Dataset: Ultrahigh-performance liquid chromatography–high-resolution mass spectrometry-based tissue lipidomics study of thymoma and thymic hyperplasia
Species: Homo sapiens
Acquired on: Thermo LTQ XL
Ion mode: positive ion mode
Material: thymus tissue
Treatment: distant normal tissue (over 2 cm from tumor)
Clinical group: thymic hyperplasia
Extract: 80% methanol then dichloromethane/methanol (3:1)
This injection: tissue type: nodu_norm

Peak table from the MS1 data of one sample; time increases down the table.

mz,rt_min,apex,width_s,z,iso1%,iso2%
951.705,15.42,6.5e3,11,-,-,-
172.064,15.42,5.0e3,45,-,-,-
593.596,15.42,4.8e3,17,-,-,-
387.356,15.42,3.9e3,10,-,-,-
915.783,15.43,2.0e4,21,-,-,-
880.761,15.43,5.8e3,43,-,-,-
228.990,15.43,5.1e3,20,-,-,-
740.644,15.43,4.9e3,12,-,-,-
924.786,15.43,4.8e3,37,-,-,-
407.339,15.43,4.3e3,7,-,-,-
194.117,15.43,4.3e3,44,-,-,-
172.097,15.43,4.0e3,16,-,-,-
256.176,15.43,3.3e3,7,-,-,-
893.719,15.45,1.9e4,26,-,-,-
942.811,15.45,8.4e3,12,-,-,-
844.734,15.45,5.6e3,11,-,-,-
386.359,15.45,5.6e3,8,-,-,-
1144.346,15.45,5.2e3,14,1,94,-
926.691,15.45,5.1e3,27,-,-,-
699.594,15.45,4.6e3,17,-,-,-
883.698,15.45,4.6e3,32,-,-,-
763.663,15.45,3.3e3,14,-,-,-
930.774,15.47,3.0e4,30,1,57,-
102.125,15.47,9.4e3,11,-,-,-
788.675,15.47,6.7e3,12,-,-,-
834.718,15.47,6.3e3,16,-,-,-
925.711,15.47,5.8e3,12,-,-,-
909.793,15.47,5.5e3,47,-,-,-
130.050,15.47,4.8e3,60,-,-,-
830.663,15.47,4.4e3,7,-,-,-
201.008,15.47,4.0e3,39,-,-,-
280.263,15.47,3.5e3,18,-,-,-
337.329,15.47,3.3e3,22,-,-,-
198.133,15.48,1.5e4,6,-,-,-
878.743,15.48,1.2e4,39,-,-,-
836.732,15.48,9.2e3,30,1,73,-
429.444,15.48,6.8e3,17,-,-,-
822.717,15.48,6.2e3,20,1,64,-
945.756,15.48,5.9e3,22,-,-,-
974.802,15.48,5.3e3,52,-,-,-
